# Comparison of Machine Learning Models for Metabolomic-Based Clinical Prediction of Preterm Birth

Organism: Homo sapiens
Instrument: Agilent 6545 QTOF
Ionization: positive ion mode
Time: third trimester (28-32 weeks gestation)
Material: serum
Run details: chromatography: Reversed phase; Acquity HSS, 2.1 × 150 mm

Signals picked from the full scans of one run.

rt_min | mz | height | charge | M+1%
8.67 | 325.197 | 1.3e3 | - | -
8.67 | 239.125 | 1.2e3 | - | -
8.67 | 217.122 | 1.1e3 | - | -
8.67 | 212.200 | 8.1e2 | - | -
8.67 | 365.192 | 6.5e2 | - | -
8.67 | 235.166 | 2.5e3 | - | -
8.67 | 571.856 | 6.1e2 | - | -
8.68 | 269.172 | 3.4e3 | 1 | 15
8.69 | 255.195 | 7.6e2 | - | -
8.69 | 345.202 | 2.1e3 | - | -
8.69 | 571.354 | 1.1e3 | - | -
8.69 | 258.279 | 8.2e2 | - | -
8.70 | 425.260 | 1.8e3 | - | -
8.70 | 447.273 | 1.6e3 | 2 | 46
8.70 | 184.591 | 1.4e3 | - | -
8.70 | 271.189 | 1.1e3 | - | -
8.70 | 164.077 | 9.3e2 | - | -
8.71 | 257.174 | 1.2e3 | - | -
8.71 | 361.257 | 2.2e3 | 1 | 22
8.71 | 343.247 | 2.1e3 | 1 | 19
8.71 | 517.276 | 1.4e3 | 1 | 30
8.71 | 200.106 | 9.8e2 | - | -
8.71 | 371.325 | 6.3e2 | - | -
8.72 | 549.843 | 6.5e2 | - | -
8.72 | 330.299 | 2.8e3 | - | -
8.72 | 293.135 | 9.9e2 | - | -
8.73 | 265.141 | 1.5e3 | - | -
8.73 | 329.171 | 9.8e2 | - | -
8.73 | 158.962 | 4.1e3 | - | -
8.74 | 363.177 | 3.7e3 | 1 | 15
8.74 | 195.583 | 1.7e3 | 2 | 23
8.74 | 425.762 | 1.0e3 | - | -
8.74 | 316.188 | 6.2e2 | - | -
8.74 | 475.286 | 6.1e2 | 1 | 43
8.75 | 221.151 | 4.6e3 | 1 | 13
8.75 | 403.749 | 9.7e2 | - | -
8.75 | 324.216 | 8.2e2 | - | -
8.76 | 403.247 | 2.4e3 | - | -
8.76 | 527.328 | 1.2e3 | 2 | 48
8.76 | 783.505 | 6.8e2 | - | -
8.77 | 237.146 | 1.0e3 | - | -
8.77 | 739.479 | 1.5e3 | - | -
8.77 | 379.171 | 1.4e3 | 1 | 23
8.77 | 381.736 | 9.4e2 | 2 | 33
8.78 | 339.177 | 8.3e2 | - | -
8.79 | 330.232 | 1.0e3 | - | -
8.80 | 313.164 | 6.2e2 | - | -
8.80 | 381.234 | 2.1e3 | - | -
8.80 | 398.239 | 8.3e2 | - | -
8.80 | 167.078 | 7.9e2 | - | -
8.80 | 386.252 | 7.5e2 | - | -
8.80 | 407.182 | 6.8e2 | - | -
8.81 | 505.316 | 1.0e3 | 2 | 60
8.81 | 195.137 | 9.8e2 | - | -
8.81 | 351.215 | 8.7e2 | - | -
8.81 | 490.289 | 6.6e2 | - | -
8.81 | 323.181 | 7.7e2 | - | -
8.81 | 740.482 | 6.0e2 | - | -
8.82 | 468.307 | 1.7e3 | - | -
8.82 | 257.112 | 6.2e2 | - | -
8.82 | 146.565 | 6.1e2 | - | -
8.82 | 453.244 | 9.1e2 | - | -
8.83 | 695.453 | 3.2e3 | - | -
8.83 | 412.319 | 2.7e3 | 1 | 28
8.83 | 431.260 | 6.8e2 | - | -
8.83 | 307.151 | 8.6e2 | - | -
8.83 | 143.072 | 6.0e2 | - | -
8.84 | 279.155 | 2.5e3 | - | -
8.84 | 163.586 | 2.0e3 | 2 | 14
8.84 | 777.392 | 1.0e3 | 1 | 35
8.84 | 331.142 | 9.8e2 | - | -
8.85 | 696.456 | 9.6e2 | - | -
8.85 | 795.358 | 6.7e2 | - | -
8.85 | 172.169 | 3.2e3 | 1 | 13
8.85 | 160.562 | 2.8e3 | 2 | 16
8.85 | 233.587 | 1.8e3 | 2 | 19
8.85 | 181.075 | 1.6e3 | - | -
8.85 | 335.145 | 1.2e3 | - | -
8.85 | 483.302 | 7.5e2 | 2 | 60
8.86 | 339.213 | 1.8e3 | 1 | 23
8.86 | 254.100 | 1.1e3 | - | -
8.86 | 432.251 | 6.2e2 | - | -
8.89 | 461.289 | 6.0e2 | 2 | 59
8.89 | 542.835 | 5.9e2 | - | -
8.91 | 247.167 | 2.3e3 | 1 | 14
8.91 | 449.213 | 1.9e3 | 1 | 24
8.91 | 369.226 | 9.8e2 | - | -
8.91 | 375.213 | 8.4e2 | - | -
8.91 | 415.265 | 5.9e2 | - | -
8.92 | 335.182 | 2.7e3 | - | -
8.92 | 319.187 | 2.5e3 | 1 | 20
8.92 | 317.171 | 1.4e3 | 1 | 23
8.92 | 251.197 | 1.2e3 | 1 | 25
8.92 | 283.151 | 1.1e3 | - | -
8.92 | 316.188 | 7.2e2 | - | -
8.92 | 345.202 | 2.4e3 | 1 | 22
8.92 | 359.218 | 2.1e3 | 1 | 22
8.92 | 347.145 | 1.1e3 | - | -
8.92 | 281.172 | 1.1e3 | - | -
8.92 | 564.346 | 6.9e2 | 2 | 61
8.92 | 202.572 | 6.8e2 | - | -
8.93 | 336.178 | 2.9e3 | 1 | 24
8.93 | 333.202 | 1.3e3 | 1 | 34
8.93 | 437.114 | 1.1e3 | - | -
8.93 | 305.111 | 9.1e2 | - | -
8.93 | 267.156 | 8.8e2 | - | -
8.93 | 353.093 | 8.8e2 | - | -
8.93 | 257.113 | 6.6e2 | - | -
8.93 | 125.986 | 3.3e3 | - | -
8.93 | 299.080 | 2.7e3 | - | -
8.93 | 84.959 | 1.5e3 | - | -
8.93 | 351.176 | 9.7e2 | - | -
8.93 | 243.090 | 9.5e2 | - | -
8.93 | 284.116 | 9.4e2 | - | -
8.93 | 361.197 | 8.4e2 | - | -
8.94 | 226.951 | 5.0e3 | - | -
8.94 | 285.145 | 4.8e3 | 1 | 14
8.94 | 238.111 | 2.4e3 | - | -
8.94 | 297.109 | 2.0e3 | - | -
8.94 | 197.084 | 1.7e3 | - | -
8.94 | 107.966 | 1.5e3 | - | -
8.94 | 289.137 | 1.3e3 | - | -
8.94 | 243.941 | 1.2e3 | - | -
8.94 | 363.176 | 1.2e3 | - | -
8.94 | 396.241 | 9.9e2 | - | -
8.94 | 288.921 | 9.7e2 | - | -
8.94 | 405.223 | 8.9e2 | - | -
8.94 | 220.934 | 8.6e2 | - | -
8.94 | 333.058 | 8.2e2 | - | -
8.94 | 602.445 | 8.1e2 | - | -
8.94 | 265.071 | 7.7e2 | - | -
8.94 | 299.105 | 7.4e2 | - | -
8.94 | 501.175 | 6.3e2 | - | -
8.94 | 279.138 | 6.3e2 | - | -
8.94 | 353.132 | 2.3e3 | 1 | 19
8.94 | 271.086 | 1.8e3 | 1 | 20
8.94 | 341.158 | 1.6e3 | - | -
8.94 | 203.102 | 1.4e3 | - | -
8.94 | 244.128 | 1.3e3 | - | -
8.94 | 245.112 | 8.8e2 | - | -
8.94 | 421.119 | 6.5e2 | - | -
8.94 | 294.938 | 6.3e2 | - | -
8.94 | 306.205 | 6.1e2 | - | -
8.95 | 331.150 | 4.8e3 | 1 | 16
8.95 | 90.976 | 2.2e3 | - | -
8.95 | 273.143 | 7.7e2 | - | -
8.96 | 278.208 | 2.0e3 | - | -
8.96 | 327.192 | 1.2e3 | 1 | 35
8.96 | 380.254 | 1.2e3 | - | -
8.96 | 365.192 | 8.4e2 | - | -
8.96 | 314.304 | 8.1e2 | - | -
8.96 | 343.187 | 7.3e2 | - | -
8.96 | 357.202 | 6.3e2 | - | -
8.96 | 235.166 | 2.9e3 | 1 | 15
8.96 | 319.150 | 1.9e3 | 1 | 17
8.96 | 497.270 | 1.4e3 | - | -
8.96 | 341.132 | 9.8e2 | - | -
8.96 | 447.195 | 6.7e2 | - | -
8.96 | 287.160 | 6.3e2 | - | -
8.97 | 361.161 | 1.1e3 | - | -
8.97 | 191.179 | 1.9e3 | 1 | 17
8.97 | 153.128 | 8.0e2 | - | -
8.97 | 644.402 | 6.6e2 | - | -
8.98 | 209.189 | 4.7e3 | 1 | 12
8.98 | 135.117 | 7.3e2 | - | -
8.98 | 622.388 | 6.6e2 | 2 | 70
8.98 | 520.321 | 1.5e3 | - | -
8.98 | 249.182 | 8.0e2 | - | -
8.99 | 518.324 | 1.1e3 | - | -
8.99 | 119.086 | 1.4e3 | - | -
8.99 | 183.080 | 6.3e2 | - | -
9.00 | 234.148 | 3.8e3 | - | -
9.00 | 460.268 | 2.8e3 | 1 | 31
9.00 | 188.144 | 7.3e2 | - | -
9.01 | 498.307 | 2.0e3 | 1 | 24
9.01 | 227.082 | 1.1e3 | 2 | 30
9.01 | 285.203 | 9.9e2 | - | -
9.01 | 295.188 | 9.1e2 | - | -
9.02 | 520.822 | 8.2e2 | - | -
9.02 | 490.289 | 4.8e3 | 1 | 24
9.02 | 253.631 | 3.1e3 | 2 | 30
9.03 | 311.160 | 7.7e2 | - | -
9.03 | 805.410 | 6.4e2 | 1 | 45
9.03 | 379.171 | 2.9e3 | 1 | 17
9.03 | 393.223 | 1.4e3 | - | -
9.03 | 321.202 | 6.3e2 | - | -
9.04 | 186.185 | 4.2e3 | 1 | 14
9.04 | 498.809 | 1.2e3 | - | -
9.04 | 558.419 | 8.4e2 | - | -
9.04 | 600.375 | 6.8e2 | - | -
9.04 | 495.829 | 6.1e2 | 2 | 65
9.05 | 476.796 | 1.4e3 | - | -
9.06 | 176.143 | 3.0e3 | 1 | 10
9.06 | 542.327 | 1.8e3 | 1 | 27
9.06 | 321.166 | 1.8e3 | - | -
9.06 | 239.162 | 1.7e3 | - | -
9.06 | 473.817 | 7.1e2 | 2 | 58
9.07 | 247.167 | 2.7e3 | 1 | 17
9.07 | 212.200 | 1.1e3 | - | -
9.07 | 224.142 | 9.0e2 | - | -
9.08 | 476.294 | 3.2e3 | 1 | 15
9.09 | 198.185 | 1.0e3 | - | -
9.09 | 122.096 | 9.8e2 | - | -
9.09 | 121.088 | 7.1e2 | - | -
9.09 | 220.167 | 6.7e2 | - | -
9.10 | 279.192 | 1.3e3 | 1 | 29
9.10 | 455.285 | 6.2e2 | - | -
9.10 | 241.119 | 1.1e3 | - | -
9.10 | 283.130 | 1.0e3 | - | -
9.10 | 219.137 | 1.0e3 | - | -
9.10 | 269.078 | 8.8e2 | - | -
9.11 | 335.218 | 8.1e2 | - | -
9.11 | 317.246 | 6.1e2 | - | -
9.12 | 190.159 | 3.5e3 | 1 | 14
9.12 | 578.362 | 7.5e2 | - | -
9.12 | 373.197 | 9.9e2 | - | -
9.12 | 514.393 | 9.5e2 | - | -
9.13 | 329.171 | 9.6e2 | - | -
9.13 | 443.290 | 6.6e2 | 2 | 55
9.13 | 454.282 | 4.0e3 | 2 | 47
9.13 | 292.190 | 6.9e2 | - | -
9.14 | 344.315 | 1.6e3 | 1 | 23
9.14 | 307.223 | 1.6e3 | - | -
9.14 | 500.275 | 1.1e3 | 1 | 31
9.14 | 556.349 | 7.0e2 | 2 | 64
9.15 | 429.790 | 1.1e3 | - | -
9.15 | 451.803 | 8.7e2 | 2 | 53
9.15 | 516.305 | 7.7e2 | - | -
9.15 | 494.323 | 2.1e3 | 1 | 26
9.15 | 841.547 | 8.7e2 | 1 | 43
9.15 | 255.156 | 7.2e2 | - | -
9.16 | 303.192 | 2.4e3 | 1 | 22
9.16 | 266.638 | 7.0e2 | 2 | 37
9.17 | 540.305 | 2.8e3 | 1 | 29
9.17 | 278.639 | 2.5e3 | 2 | 29
9.17 | 411.197 | 2.1e3 | 1 | 23
9.17 | 423.234 | 1.1e3 | - | -
9.17 | 425.213 | 9.3e2 | - | -
9.17 | 637.394 | 6.2e2 | - | -
9.18 | 432.268 | 4.7e3 | 2 | 43
9.18 | 335.160 | 3.5e3 | 1 | 18
9.18 | 329.207 | 2.3e3 | 1 | 19
9.18 | 361.161 | 2.0e3 | - | -
9.18 | 615.380 | 8.5e2 | - | -
9.19 | 327.213 | 1.1e3 | - | -
9.19 | 259.166 | 1.1e3 | - | -
9.19 | 261.145 | 9.7e2 | - | -
9.20 | 290.638 | 3.1e3 | 2 | 29
9.20 | 495.189 | 1.6e3 | 1 | 22
9.20 | 512.215 | 8.4e2 | - | -
9.20 | 421.277 | 6.4e2 | - | -
9.21 | 564.305 | 4.4e3 | 1 | 27
9.21 | 324.142 | 1.1e3 | - | -
9.21 | 317.170 | 7.6e2 | - | -
9.21 | 367.172 | 6.8e2 | - | -
9.22 | 235.166 | 3.0e3 | - | -
9.22 | 365.171 | 1.3e3 | - | -
9.22 | 332.278 | 8.0e2 | - | -
9.22 | 389.230 | 6.4e2 | - | -
9.22 | 410.255 | 5.1e3 | - | -
9.22 | 341.171 | 1.9e3 | 1 | 22
9.22 | 797.521 | 1.9e3 | 1 | 36
9.22 | 445.278 | 1.4e3 | - | -
9.22 | 249.146 | 1.0e3 | - | -
9.22 | 407.778 | 8.8e2 | 2 | 58
9.23 | 293.208 | 2.4e3 | - | -
9.23 | 319.187 | 2.3e3 | 1 | 18
9.23 | 242.117 | 1.2e3 | 2 | 36
9.23 | 385.197 | 1.0e3 | - | -
9.23 | 191.179 | 8.5e2 | - | -
9.23 | 615.882 | 7.2e2 | - | -
9.23 | 445.198 | 6.4e2 | - | -
9.23 | 534.336 | 6.3e2 | - | -
9.23 | 470.367 | 7.8e2 | - | -
9.24 | 315.192 | 8.6e2 | - | -
9.24 | 410.757 | 1.9e3 | 2 | 43
9.25 | 251.161 | 1.4e3 | - | -
9.25 | 397.255 | 1.2e3 | - | -
9.25 | 593.869 | 8.5e2 | 2 | 55
9.26 | 399.264 | 6.9e2 | - | -
9.26 | 439.229 | 1.9e3 | - | -
9.26 | 278.175 | 7.0e2 | - | -
9.27 | 753.495 | 3.5e3 | - | -
9.27 | 452.275 | 6.2e2 | - | -
9.28 | 186.185 | 2.9e3 | 1 | 12
9.28 | 265.178 | 8.6e2 | - | -
9.28 | 227.200 | 4.1e3 | 1 | 16
9.28 | 593.367 | 1.4e3 | - | -
9.28 | 541.348 | 7.5e2 | - | -
9.28 | 153.591 | 6.6e2 | - | -
9.28 | 244.226 | 6.5e2 | - | -
9.29 | 388.242 | 4.3e3 | 2 | 37
9.29 | 310.200 | 2.4e3 | - | -
9.29 | 402.356 | 7.7e2 | - | -
9.30 | 381.260 | 3.8e3 | 1 | 20
9.30 | 295.189 | 1.8e3 | 1 | 20
9.30 | 330.226 | 8.2e2 | - | -
9.30 | 279.098 | 3.2e3 | 1 | 16
9.30 | 325.197 | 2.9e3 | - | -
9.30 | 305.208 | 1.7e3 | 1 | 18
9.30 | 199.169 | 9.9e2 | - | -
9.30 | 313.199 | 8.0e2 | - | -
9.30 | 351.156 | 8.0e2 | - | -
9.31 | 571.355 | 1.9e3 | 2 | 64
9.31 | 754.498 | 1.3e3 | - | -
9.31 | 379.171 | 1.0e3 | - | -
9.31 | 358.258 | 7.0e2 | - | -
9.31 | 549.843 | 1.5e3 | - | -
9.31 | 283.130 | 7.2e2 | - | -
9.32 | 359.218 | 2.1e3 | 1 | 20
9.32 | 111.117 | 7.5e2 | - | -
9.34 | 423.197 | 1.0e3 | - | -
9.34 | 279.156 | 1.4e3 | - | -
9.34 | 704.513 | 6.7e2 | - | -
9.35 | 315.192 | 9.0e2 | - | -
9.35 | 546.864 | 8.0e2 | 2 | 55
9.35 | 266.639 | 4.0e3 | 2 | 29
9.35 | 549.341 | 2.8e3 | 1 | 22
9.36 | 366.229 | 1.5e3 | - | -
9.36 | 317.208 | 1.2e3 | - | -
9.36 | 326.196 | 1.0e3 | - | -
9.37 | 710.472 | 2.3e3 | - | -
9.37 | 365.171 | 1.2e3 | - | -
9.37 | 354.227 | 6.5e2 | - | -
9.38 | 261.182 | 8.0e2 | - | -
9.38 | 366.731 | 5.9e2 | - | -
9.39 | 336.142 | 8.0e2 | - | -
9.39 | 415.210 | 1.0e3 | - | -
9.39 | 525.352 | 6.6e2 | - | -
9.40 | 527.329 | 4.1e3 | 2 | 51
9.40 | 353.228 | 5.9e2 | - | -
9.41 | 528.332 | 7.3e2 | - | -
9.42 | 349.197 | 2.7e3 | 1 | 21
9.42 | 439.228 | 1.1e3 | - | -
9.43 | 186.185 | 9.8e2 | - | -
9.43 | 660.487 | 9.5e2 | - | -
9.44 | 524.851 | 1.0e3 | - | -
9.44 | 503.339 | 8.3e2 | - | -
9.44 | 291.156 | 3.1e3 | 1 | 19
9.44 | 329.207 | 1.8e3 | - | -
9.45 | 157.083 | 8.7e2 | - | -
9.45 | 485.145 | 1.9e3 | 1 | 24
9.45 | 393.187 | 1.7e3 | - | -
9.45 | 281.173 | 7.8e2 | - | -
9.46 | 500.273 | 7.2e2 | - | -
9.46 | 221.151 | 6.5e2 | - | -
9.47 | 478.291 | 2.2e3 | 1 | 24
9.47 | 70.991 | 1.2e3 | - | -
9.47 | 259.130 | 9.6e2 | - | -
9.47 | 265.140 | 8.8e2 | - | -
9.47 | 325.175 | 7.7e2 | - | -
9.48 | 505.817 | 2.5e3 | - | -
9.49 | 295.187 | 2.4e3 | 1 | 15
9.49 | 337.103 | 2.2e3 | - | -
9.49 | 502.838 | 1.2e3 | - | -
9.50 | 283.130 | 6.5e2 | - | -
9.50 | 387.270 | 1.9e3 | 1 | 23
9.50 | 307.165 | 6.1e2 | - | -
9.51 | 480.824 | 1.7e3 | 2 | 52
9.51 | 526.292 | 8.0e2 | - | -
9.51 | 246.185 | 7.4e2 | - | -
9.51 | 249.182 | 5.0e3 | - | -
9.51 | 317.171 | 2.1e3 | 1 | 18
9.51 | 268.167 | 1.5e3 | 1 | 26
9.51 | 348.129 | 9.7e2 | - | -
9.51 | 250.181 | 7.2e2 | - | -
9.51 | 311.197 | 6.2e2 | - | -
9.52 | 368.114 | 2.0e3 | 1 | 19
9.52 | 319.225 | 1.4e3 | 1 | 22
9.52 | 332.137 | 6.3e2 | - | -
9.52 | 502.291 | 1.3e3 | 1 | 28
9.52 | 233.151 | 7.9e2 | - | -
9.52 | 644.903 | 7.7e2 | - | -
9.53 | 346.132 | 1.6e3 | - | -
9.53 | 343.223 | 7.0e2 | - | -
9.54 | 627.297 | 6.4e2 | - | -
9.54 | 288.633 | 1.2e3 | 2 | 41
9.54 | 283.187 | 9.6e2 | - | -
9.54 | 604.290 | 7.2e2 | - | -
9.54 | 539.312 | 7.1e2 | 2 | 82
9.54 | 287.130 | 6.0e2 | - | -
9.55 | 644.402 | 1.2e3 | 1 | 36
9.55 | 472.311 | 1.0e3 | - | -
9.55 | 423.198 | 1.3e3 | 1 | 23
9.55 | 484.305 | 9.1e2 | - | -
9.56 | 357.278 | 3.1e3 | 1 | 23
9.56 | 504.304 | 1.3e3 | - | -
9.56 | 397.182 | 1.1e3 | - | -
9.56 | 260.639 | 8.0e2 | 2 | 54
9.57 | 482.323 | 2.9e3 | - | -
9.57 | 200.201 | 9.7e2 | - | -
9.57 | 209.153 | 8.9e2 | - | -
9.57 | 568.337 | 1.3e3 | 1 | 31
9.57 | 616.461 | 1.1e3 | - | -
9.57 | 236.640 | 9.0e2 | - | -
9.58 | 458.811 | 1.9e3 | 1 | 17
9.58 | 373.197 | 1.4e3 | 1 | 23
9.59 | 566.320 | 3.4e3 | 1 | 26
9.59 | 291.646 | 2.2e3 | 2 | 35
9.59 | 622.390 | 1.9e3 | 2 | 65
